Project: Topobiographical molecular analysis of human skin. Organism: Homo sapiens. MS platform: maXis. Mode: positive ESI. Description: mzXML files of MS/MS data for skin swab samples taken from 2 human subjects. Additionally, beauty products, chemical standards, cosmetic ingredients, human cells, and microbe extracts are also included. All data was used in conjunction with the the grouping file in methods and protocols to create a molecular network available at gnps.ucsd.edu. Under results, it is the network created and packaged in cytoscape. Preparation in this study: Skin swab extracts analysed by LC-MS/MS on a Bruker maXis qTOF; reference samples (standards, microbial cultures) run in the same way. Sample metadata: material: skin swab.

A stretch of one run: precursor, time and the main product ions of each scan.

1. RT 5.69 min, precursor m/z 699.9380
697.958 : 34
697.731 : 8
697.449 : 48
694.433 : 12
689.438 : 8
688.939 : 26
677.256 : 10
648.921 : 9
647.696 : 10
615.368 : 8
589.169 : 8
525.289 : 10
481.262 : 8
474.952 : 10
375.201 : 9
359.745 : 9
355.255 : 7
312.183 : 8
287.152 : 11
228.203 : 18
227.202 : 100
177.109 : 7

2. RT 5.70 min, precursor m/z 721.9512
721.944 : 100
719.969 : 54
719.465 : 72
718.883 : 7
714.436 : 11
713.434 : 7
711.964 : 8
711.454 : 6
710.940 : 11
702.930 : 9
677.318 : 8
594.804 : 6
482.268 : 8
437.227 : 9
425.299 : 6
393.216 : 7
327.187 : 8
243.120 : 8
228.203 : 9
227.201 : 69
177.113 : 14
133.086 : 10

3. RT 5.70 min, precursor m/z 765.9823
764.446 : 10
763.995 : 63
763.493 : 61
757.959 : 10
754.975 : 12
724.917 : 9
525.284 : 7
481.259 : 9
443.300 : 7
437.237 : 11
393.208 : 8
331.171 : 7
257.142 : 6
252.123 : 8
228.200 : 18
227.249 : 6
227.201 : 100
221.137 : 12
166.088 : 7
135.101 : 11
133.085 : 20
113.058 : 9

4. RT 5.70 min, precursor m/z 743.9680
743.960 : 69
741.982 : 35
741.479 : 75
741.376 : 7
740.896 : 7
735.952 : 13
735.450 : 10
733.956 : 8
732.967 : 20
732.220 : 6
525.292 : 6
481.258 : 20
463.251 : 8
419.220 : 6
393.208 : 9
283.174 : 6
228.204 : 10
227.200 : 100
199.100 : 7
177.113 : 6
175.101 : 7
133.086 : 16

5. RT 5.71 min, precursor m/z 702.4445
700.936 : 35
700.430 : 90
699.930 : 100
699.395 : 32
698.947 : 8
697.763 : 7
692.410 : 13
691.412 : 21
658.392 : 9
638.254 : 7
437.240 : 8
393.221 : 7
331.176 : 7
305.159 : 9
230.217 : 7
228.203 : 28
227.246 : 9
227.200 : 84
166.086 : 7
133.086 : 7
131.073 : 11
109.061 : 7

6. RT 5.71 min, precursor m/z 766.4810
764.495 : 31
763.991 : 54
763.492 : 45
763.429 : 9
757.958 : 14
757.462 : 9
755.974 : 13
755.494 : 11
754.977 : 9
619.310 : 8
569.320 : 9
525.305 : 8
481.269 : 8
437.231 : 13
331.177 : 10
283.176 : 9
243.122 : 10
228.207 : 20
227.202 : 100
177.110 : 18
157.087 : 12
133.087 : 10

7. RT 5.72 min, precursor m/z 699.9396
697.957 : 54
697.451 : 81
691.914 : 17
691.417 : 23
689.941 : 11
689.437 : 30
688.937 : 33
680.428 : 8
616.455 : 6
570.314 : 6
525.276 : 9
481.258 : 7
438.241 : 7
437.232 : 10
349.187 : 9
261.130 : 7
243.120 : 7
228.202 : 20
227.200 : 100
195.119 : 7
183.177 : 7
133.086 : 14

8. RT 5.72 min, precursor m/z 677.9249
677.919 : 97
675.944 : 38
675.439 : 57
670.416 : 9
669.909 : 14
669.402 : 9
667.438 : 9
666.930 : 25
655.376 : 6
636.377 : 7
599.427 : 7
578.389 : 9
577.390 : 12
437.230 : 11
349.189 : 7
327.208 : 6
305.158 : 7
243.122 : 7
228.204 : 36
227.202 : 100
137.059 : 7
133.088 : 14

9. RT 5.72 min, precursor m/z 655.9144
655.905 : 93
653.928 : 32
653.427 : 41
648.393 : 10
647.892 : 8
647.386 : 21
645.914 : 18
645.412 : 12
644.912 : 25
637.897 : 8
635.693 : 7
573.428 : 6
565.282 : 8
438.254 : 6
349.183 : 8
239.155 : 6
229.208 : 7
228.206 : 13
227.200 : 100
199.105 : 7
177.110 : 13
133.087 : 9

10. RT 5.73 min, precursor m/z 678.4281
678.421 : 66
676.454 : 14
675.940 : 43
675.441 : 37
672.409 : 5
670.407 : 7
669.911 : 16
669.403 : 18
667.427 : 9
666.929 : 8
658.928 : 6
578.393 : 5
481.254 : 9
421.338 : 5
393.215 : 9
365.281 : 5
243.117 : 6
228.202 : 22
227.201 : 100
157.089 : 6
133.085 : 9
109.103 : 6

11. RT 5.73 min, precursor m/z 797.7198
797.710 : 34
400.361 : 22
399.358 : 53
297.298 : 24
296.295 : 100
227.201 : 8

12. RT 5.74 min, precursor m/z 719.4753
719.466 : 94
714.430 : 10
713.930 : 9
713.434 : 7
711.952 : 6
711.457 : 13
710.950 : 18
481.265 : 8
469.320 : 7
421.342 : 6
401.217 : 6
399.351 : 6
393.208 : 6
305.157 : 6
287.147 : 6
243.124 : 8
229.205 : 7
228.203 : 12
227.201 : 100
177.113 : 5
133.084 : 25
131.070 : 7

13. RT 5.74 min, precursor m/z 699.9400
697.957 : 42
697.455 : 71
692.418 : 7
691.917 : 9
691.417 : 18
690.453 : 4
689.950 : 9
689.444 : 11
688.941 : 12
680.424 : 6
507.280 : 5
437.305 : 5
421.341 : 6
419.226 : 5
229.208 : 5
228.203 : 11
227.200 : 100
177.112 : 9
133.085 : 17
111.043 : 5

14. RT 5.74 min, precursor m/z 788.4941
788.483 : 66
786.511 : 27
786.007 : 55
785.505 : 39
779.980 : 5
779.464 : 9
777.494 : 8
776.999 : 7
525.291 : 5
481.263 : 10
437.234 : 7
375.197 : 9
305.161 : 4
229.213 : 4
228.204 : 22
227.200 : 100
225.113 : 4
201.110 : 4
177.112 : 8
133.086 : 15
95.048 : 4

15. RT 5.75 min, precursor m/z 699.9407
697.954 : 52
697.453 : 72
692.916 : 5
692.416 : 6
691.926 : 10
691.422 : 15
689.942 : 15
689.443 : 7
688.936 : 12
481.262 : 6
437.237 : 6
421.344 : 7
393.204 : 5
349.179 : 5
305.154 : 6
243.122 : 7
228.204 : 34
227.201 : 100
221.142 : 5
183.175 : 5
177.114 : 7
133.086 : 17

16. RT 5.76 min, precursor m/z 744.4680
744.462 : 84
742.485 : 38
741.985 : 62
741.479 : 63
736.453 : 5
735.943 : 5
735.442 : 9
733.465 : 10
732.961 : 12
525.282 : 5
443.299 : 6
437.240 : 5
421.341 : 5
349.184 : 6
296.295 : 7
228.203 : 24
227.201 : 100
183.174 : 6
177.111 : 7
133.087 : 17
123.116 : 4
113.056 : 4

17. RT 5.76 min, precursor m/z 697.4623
697.453 : 75
691.920 : 9
691.414 : 18
690.464 : 5
689.438 : 22
688.945 : 9
415.240 : 5
297.288 : 4
261.128 : 5
243.123 : 5
228.205 : 14
227.200 : 100
217.102 : 4
155.069 : 10
133.084 : 7
131.070 : 6

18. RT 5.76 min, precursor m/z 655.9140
655.906 : 41
653.930 : 20
653.425 : 36
647.893 : 15
647.393 : 10
645.912 : 7
645.417 : 12
644.915 : 15
636.404 : 4
546.001 : 5
481.259 : 4
407.265 : 4
331.174 : 6
229.212 : 8
228.205 : 22
227.200 : 100
177.110 : 4
133.086 : 11

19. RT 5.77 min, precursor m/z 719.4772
714.436 : 8
713.934 : 6
713.424 : 15
711.957 : 6
711.457 : 22
710.952 : 24
525.288 : 6
481.265 : 4
437.236 : 5
393.221 : 4
305.153 : 4
296.299 : 4
287.146 : 4
271.226 : 4
269.137 : 4
261.132 : 7
228.203 : 18
227.200 : 100
178.119 : 6
177.113 : 4
133.085 : 6

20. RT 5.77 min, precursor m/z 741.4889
741.479 : 83
735.942 : 5
735.434 : 5
733.977 : 7
733.469 : 16
732.964 : 9
634.389 : 6
576.393 : 4
437.238 : 7
331.177 : 7
261.133 : 6
228.205 : 19
227.201 : 100
195.126 : 4
177.113 : 10
133.086 : 15

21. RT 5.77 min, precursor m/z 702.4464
700.935 : 45
700.433 : 43
699.932 : 71
699.404 : 14
698.960 : 9
698.450 : 6
692.422 : 5
691.917 : 4
691.425 : 10
590.036 : 5
579.353 : 8
569.312 : 6
481.258 : 4
393.211 : 5
367.142 : 6
228.204 : 20
227.202 : 100
217.110 : 5
177.116 : 6
133.086 : 9
109.101 : 4

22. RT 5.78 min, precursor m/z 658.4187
658.410 : 77
656.905 : 19
656.404 : 43
655.904 : 38
655.376 : 10
648.402 : 10
647.890 : 6
647.394 : 10
580.360 : 6
579.357 : 7
549.645 : 5
548.321 : 6
437.231 : 4
349.190 : 5
349.136 : 5
287.150 : 5
253.217 : 6
228.204 : 28
227.201 : 100
221.136 : 4
195.116 : 5
133.087 : 10

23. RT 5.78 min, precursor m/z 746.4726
744.959 : 35
744.556 : 5
744.456 : 56
744.150 : 5
743.954 : 78
743.429 : 17
742.484 : 8
735.953 : 7
735.442 : 6
722.435 : 4
634.402 : 6
525.289 : 7
481.266 : 4
349.184 : 6
331.175 : 5
229.202 : 5
228.204 : 19
227.201 : 100
155.072 : 6
133.086 : 14
113.061 : 5

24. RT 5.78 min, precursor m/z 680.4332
678.919 : 26
678.419 : 49
677.917 : 50
677.388 : 16
676.957 : 6
669.909 : 7
669.403 : 24
561.766 : 5
525.284 : 5
469.078 : 5
438.231 : 5
437.237 : 6
385.158 : 5
356.154 : 5
355.150 : 14
353.218 : 4
253.215 : 10
239.147 : 10
228.205 : 19
227.201 : 100
177.112 : 7
133.088 : 21

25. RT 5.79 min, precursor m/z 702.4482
700.929 : 27
700.428 : 41
699.931 : 55
699.392 : 13
698.978 : 5
698.461 : 6
692.419 : 6
691.929 : 5
691.416 : 6
593.661 : 6
579.361 : 9
385.160 : 5
371.224 : 4
368.155 : 5
331.174 : 4
283.180 : 5
228.207 : 24
227.201 : 100
183.170 : 5
137.059 : 5
133.085 : 13
109.105 : 5

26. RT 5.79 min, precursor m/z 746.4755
744.963 : 29
744.793 : 5
744.458 : 49
743.958 : 76
743.429 : 14
736.475 : 6
735.940 : 5
735.448 : 5
733.979 : 5
636.046 : 5
635.715 : 6
634.714 : 5
525.292 : 6
487.322 : 5
349.180 : 6
265.168 : 7
228.205 : 18
227.201 : 100
177.109 : 5
134.087 : 5
133.086 : 14
89.060 : 5

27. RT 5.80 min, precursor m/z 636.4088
634.896 : 15
634.768 : 5
634.397 : 20
634.054 : 10
633.887 : 24
633.364 : 6
633.089 : 6
629.375 : 5
626.373 : 5
625.879 : 6
625.376 : 10
625.321 : 6
532.646 : 4
531.665 : 5
491.952 : 5
328.211 : 7
283.177 : 8
248.258 : 6
228.202 : 31
227.201 : 100
200.109 : 4
133.086 : 13

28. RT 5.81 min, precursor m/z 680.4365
678.917 : 28
678.421 : 35
677.916 : 67
677.380 : 15
676.957 : 4
670.402 : 5
669.905 : 16
669.402 : 12
614.870 : 4
585.364 : 8
437.229 : 4
375.205 : 4
355.154 : 13
333.166 : 4
253.211 : 14
228.204 : 29
227.201 : 100
221.139 : 5
177.111 : 5
133.087 : 6
111.044 : 5

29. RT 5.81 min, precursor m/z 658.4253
656.910 : 9
656.408 : 18
655.904 : 28
655.372 : 7
654.440 : 4
647.912 : 8
647.387 : 8
579.352 : 6
547.987 : 5
547.666 : 4
437.243 : 4
367.143 : 7
228.203 : 15
227.202 : 100
133.087 : 8

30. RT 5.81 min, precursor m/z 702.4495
700.936 : 20
700.433 : 26
699.928 : 38
699.407 : 6
691.923 : 5
691.425 : 6
579.363 : 7
367.147 : 5
228.203 : 16
227.200 : 100
133.086 : 6

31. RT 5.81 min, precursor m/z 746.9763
745.461 : 13
744.962 : 33
744.710 : 4
744.459 : 73
743.954 : 65
743.426 : 10
736.446 : 6
735.447 : 9
734.468 : 5
696.923 : 4
636.047 : 8
481.269 : 5
305.151 : 5
261.133 : 4
229.210 : 4
228.205 : 24
227.201 : 100
183.174 : 5
177.116 : 6
151.091 : 5
133.084 : 17

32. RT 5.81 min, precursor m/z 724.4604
722.944 : 18
722.442 : 40
721.945 : 100
721.405 : 14
720.958 : 7
720.473 : 4
713.934 : 5
713.919 : 9
713.429 : 9
481.264 : 5
443.295 : 4
437.238 : 7
419.227 : 5
331.165 : 5
328.216 : 4
229.209 : 6
228.205 : 19
227.201 : 97
199.100 : 9
177.112 : 5
133.086 : 11

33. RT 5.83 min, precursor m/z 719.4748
719.469 : 100
717.889 : 5
715.765 : 4
713.938 : 4
713.441 : 8
711.963 : 6
711.454 : 14
710.946 : 17
655.795 : 3
608.353 : 5
608.014 : 5
503.247 : 3
393.201 : 3
305.155 : 5
229.207 : 4
228.199 : 16
227.201 : 69
221.133 : 5
177.113 : 5
133.085 : 16
111.042 : 4
97.102 : 3

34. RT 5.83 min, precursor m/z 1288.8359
1271.796 : 8
813.949 : 8
810.515 : 6
799.454 : 7
798.437 : 7
795.512 : 7
755.487 : 9
630.317 : 7
553.255 : 7
377.285 : 8
355.146 : 14
293.199 : 7
261.133 : 6
239.153 : 9
229.219 : 10
228.199 : 24
227.200 : 100
199.093 : 6
177.112 : 7
155.073 : 8
133.086 : 13
95.050 : 6

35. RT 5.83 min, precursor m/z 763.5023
763.494 : 56
758.983 : 5
757.960 : 6
755.993 : 7
481.256 : 4
287.155 : 5
283.174 : 5
261.136 : 4
243.127 : 5
228.204 : 14
227.200 : 100
137.063 : 5
133.086 : 7

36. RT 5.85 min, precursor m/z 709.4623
699.408 : 9
698.430 : 5
688.968 : 5
659.911 : 5
599.648 : 5
503.283 : 5
496.943 : 5
448.258 : 6
437.233 : 6
401.281 : 8
400.275 : 24
399.270 : 100
391.748 : 5
320.731 : 6
253.212 : 8
239.140 : 6
228.204 : 8
227.201 : 60
195.126 : 5
189.040 : 6
133.088 : 5
95.048 : 6

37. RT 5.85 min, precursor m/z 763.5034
757.950 : 7
757.451 : 9
755.975 : 7
726.423 : 5
725.417 : 14
712.805 : 5
707.457 : 5
663.424 : 8
580.337 : 6
349.174 : 6
305.159 : 7
287.145 : 6
261.130 : 7
228.202 : 23
227.241 : 5
227.201 : 100
221.141 : 7
217.105 : 7
183.170 : 7
133.085 : 17
109.100 : 8
95.050 : 8

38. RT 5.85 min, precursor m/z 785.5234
783.497 : 5
777.517 : 9
776.994 : 6
751.479 : 4
725.414 : 7
707.448 : 6
680.322 : 5
672.721 : 6
520.388 : 6
393.213 : 10
379.176 : 4
371.239 : 5
331.183 : 5
321.166 : 4
269.140 : 5
239.996 : 4
228.203 : 20
227.201 : 100
208.125 : 4
177.110 : 6
173.081 : 7
133.085 : 19

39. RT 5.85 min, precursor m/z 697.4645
695.932 : 5
691.917 : 6
691.416 : 5
690.937 : 6
689.443 : 5
688.936 : 16
579.359 : 11
577.299 : 4
385.159 : 6
371.120 : 5
323.231 : 5
305.153 : 6
271.226 : 5
261.128 : 4
257.136 : 5
239.149 : 5
229.206 : 6
228.203 : 17
227.199 : 100
177.115 : 9
133.087 : 12
95.052 : 7

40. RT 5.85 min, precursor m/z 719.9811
715.421 : 6
714.835 : 5
714.443 : 9
713.931 : 12
713.428 : 24
711.956 : 9
711.454 : 21
710.951 : 28
702.941 : 6
702.434 : 6
663.426 : 6
656.375 : 4
570.418 : 4
309.203 : 8
287.189 : 5
287.150 : 5
248.258 : 5
243.125 : 5
228.203 : 16
227.200 : 100
177.109 : 6
133.085 : 8

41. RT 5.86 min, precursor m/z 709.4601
701.660 : 5
599.657 : 4
598.991 : 4
401.276 : 8
400.276 : 21
399.271 : 100
382.217 : 4
309.187 : 4
302.688 : 4
292.063 : 4
283.179 : 4
250.151 : 4
228.202 : 11
227.201 : 23

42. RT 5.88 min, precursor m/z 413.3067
413.302 : 9
204.106 : 5
203.103 : 48
186.095 : 10
185.093 : 100
175.108 : 6
155.081 : 5
126.079 : 12

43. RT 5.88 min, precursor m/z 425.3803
390.129 : 5
363.235 : 4
324.324 : 12
323.315 : 27
322.311 : 100
320.162 : 8
304.212 : 5
286.091 : 4
121.984 : 5
118.984 : 5
111.114 : 4
109.100 : 5

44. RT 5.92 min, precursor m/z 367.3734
367.370 : 100
365.139 : 2
349.137 : 1
323.316 : 4
322.311 : 16
321.245 : 1
266.247 : 2
123.115 : 1
113.082 : 1
107.085 : 1

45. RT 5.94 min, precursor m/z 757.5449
754.987 : 12
754.411 : 7
752.747 : 7
738.782 : 8
645.098 : 7
598.150 : 8
510.297 : 7
448.357 : 47
447.356 : 100
435.176 : 7
393.210 : 7
389.358 : 11
365.268 : 8
355.151 : 9
347.176 : 7
322.309 : 16
253.224 : 8
197.135 : 8
171.146 : 9
135.089 : 7
124.083 : 7
108.089 : 7

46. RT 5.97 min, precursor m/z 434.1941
429.185 : 19
413.170 : 14
412.174 : 12
411.231 : 8
411.172 : 100
405.162 : 7
396.164 : 7
395.181 : 7
394.172 : 12
393.163 : 57
377.198 : 8
362.193 : 7
299.285 : 6
298.276 : 14
297.243 : 16
296.312 : 6
271.119 : 7
259.158 : 12
249.133 : 7
241.148 : 17
223.138 : 13
107.071 : 6

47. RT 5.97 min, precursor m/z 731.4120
653.437 : 5
651.436 : 5
378.199 : 13
377.199 : 64
357.231 : 6
356.208 : 4
355.220 : 5
298.243 : 13
297.239 : 100
293.291 : 7
292.288 : 6
275.264 : 6
255.233 : 8
189.021 : 4
108.074 : 4

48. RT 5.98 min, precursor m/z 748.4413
669.412 : 13
668.410 : 10
667.414 : 67
653.404 : 9
573.464 : 15
411.169 : 18
399.178 : 41
393.155 : 10
378.201 : 38
377.195 : 87
332.219 : 10
331.215 : 44
314.206 : 9
313.205 : 12
305.200 : 10
298.244 : 23
297.240 : 100
287.191 : 21
261.177 : 21
255.231 : 9
243.162 : 10
225.150 : 14

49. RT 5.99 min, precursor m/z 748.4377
669.418 : 21
668.413 : 24
667.408 : 53
651.439 : 8
411.170 : 10
399.181 : 21
380.186 : 7
379.202 : 9
378.203 : 19
377.197 : 84
332.216 : 8
331.216 : 26
314.215 : 7
313.203 : 28
305.198 : 11
299.247 : 8
298.245 : 11
297.238 : 100
287.188 : 12
269.180 : 12
261.171 : 8
225.154 : 8

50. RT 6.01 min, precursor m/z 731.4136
379.196 : 5
378.198 : 14
377.197 : 62
373.245 : 5
298.241 : 19
297.240 : 100
293.284 : 5
292.282 : 4
275.258 : 5
255.232 : 6

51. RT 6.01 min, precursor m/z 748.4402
669.426 : 9
668.418 : 25
667.409 : 66
413.164 : 9
411.174 : 13
399.180 : 12
393.165 : 23
379.199 : 17
378.200 : 13
377.197 : 98
355.216 : 8
349.230 : 9
331.214 : 45
313.212 : 24
305.198 : 13
299.246 : 8
298.244 : 22
297.239 : 100
287.190 : 21
279.179 : 9
269.183 : 11
243.163 : 10

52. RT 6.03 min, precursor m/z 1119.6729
769.349 : 9
732.406 : 8
731.405 : 33
689.393 : 9
683.384 : 7
682.370 : 14
674.418 : 8
673.432 : 22
652.447 : 10
651.452 : 19
573.476 : 8
433.153 : 9
400.184 : 13
399.177 : 57
394.222 : 14
377.196 : 27
374.243 : 8
372.239 : 17
298.244 : 22
297.240 : 100
275.256 : 8
107.069 : 9

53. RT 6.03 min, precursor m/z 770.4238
674.428 : 14
673.427 : 10
609.434 : 14
433.154 : 24
415.156 : 12
401.170 : 10
400.179 : 20
399.177 : 100
395.164 : 7
377.192 : 16
372.240 : 7
355.223 : 8
299.246 : 8
298.249 : 7
297.242 : 6
287.177 : 6
269.175 : 10
255.233 : 7
190.031 : 6
169.193 : 7
142.937 : 12
118.960 : 8

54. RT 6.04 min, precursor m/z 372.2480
369.380 : 6
356.218 : 8
355.214 : 13
310.885 : 7
297.162 : 7
276.263 : 20
275.257 : 83
268.263 : 10
254.248 : 16
214.224 : 7
213.223 : 8
187.025 : 19
127.143 : 6
124.992 : 8
109.076 : 7
108.073 : 5
107.071 : 100
97.104 : 7

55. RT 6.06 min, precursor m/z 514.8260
514.820 : 50
512.846 : 33
512.348 : 26
507.306 : 8
506.805 : 20
506.314 : 20
504.844 : 7
504.326 : 12
503.824 : 36
496.327 : 7
429.780 : 7
369.162 : 7
353.203 : 7
338.697 : 6
315.681 : 7
233.071 : 7
228.205 : 14
227.201 : 100
223.899 : 6
142.118 : 8
99.077 : 7
99.046 : 7

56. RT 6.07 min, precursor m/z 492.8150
490.835 : 32
490.343 : 16
485.297 : 6
484.802 : 11
484.295 : 21
482.830 : 13
482.327 : 9
481.815 : 36
452.189 : 12
448.359 : 8
412.183 : 6
263.153 : 6
255.255 : 16
254.249 : 27
241.138 : 6
228.205 : 18
227.201 : 100
226.097 : 7
180.997 : 8
141.117 : 7
133.086 : 10
95.087 : 6

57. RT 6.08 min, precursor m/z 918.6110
901.545 : 15
789.990 : 38
695.983 : 15
678.979 : 26
677.973 : 73
657.964 : 19
655.978 : 17
565.968 : 43
545.952 : 32
543.963 : 18
495.982 : 14
454.925 : 36
453.948 : 21
433.942 : 39
431.951 : 18
341.932 : 26
321.933 : 47
319.935 : 22
250.917 : 16
229.922 : 17
228.205 : 27
227.203 : 100

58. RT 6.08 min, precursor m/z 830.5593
830.549 : 72
826.494 : 7
814.521 : 8
813.507 : 26
770.353 : 8
769.348 : 5
751.389 : 7
710.059 : 9
670.393 : 7
645.942 : 8
627.385 : 7
476.314 : 7
433.147 : 10
411.172 : 7
371.175 : 7
325.130 : 7
287.141 : 7
228.202 : 34
227.201 : 100
186.032 : 7
165.009 : 7

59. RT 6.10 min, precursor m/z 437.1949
422.228 : 18
421.224 : 64
412.175 : 11
411.165 : 10
399.176 : 7
395.154 : 9
375.237 : 14
359.238 : 11
357.242 : 43
342.267 : 42
341.266 : 100
337.235 : 16
297.241 : 11
277.171 : 14
261.174 : 11
260.161 : 7
259.154 : 19
243.167 : 17
242.154 : 9
225.153 : 11
223.136 : 9
184.077 : 8

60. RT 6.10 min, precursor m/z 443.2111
443.206 : 100
441.177 : 3
439.175 : 4
364.340 : 5
363.250 : 8
361.249 : 9
340.320 : 5
261.162 : 4
241.140 : 4
178.153 : 4
175.051 : 4
147.025 : 4
115.039 : 5

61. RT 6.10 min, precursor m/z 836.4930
755.461 : 8
443.205 : 18
437.185 : 4
422.225 : 16
421.224 : 68
416.270 : 4
375.243 : 6
342.269 : 24
341.266 : 100
337.313 : 5
336.307 : 4

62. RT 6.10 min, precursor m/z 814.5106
422.228 : 5
421.226 : 50
418.258 : 6
417.273 : 7
416.268 : 23
399.240 : 4
375.240 : 5
341.267 : 42
337.316 : 22
336.312 : 100
320.291 : 9
319.284 : 67
227.199 : 6
151.098 : 8

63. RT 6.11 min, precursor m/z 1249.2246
1249.220 : 9
1247.244 : 8
1246.717 : 9
1246.225 : 14
858.403 : 18
857.402 : 37
837.487 : 18
836.481 : 30
831.522 : 15
761.483 : 16
756.523 : 8
755.469 : 14
443.203 : 16
423.210 : 15
422.227 : 23
421.224 : 100
417.267 : 10
416.269 : 37
341.267 : 63
337.315 : 13
336.310 : 54
319.284 : 20
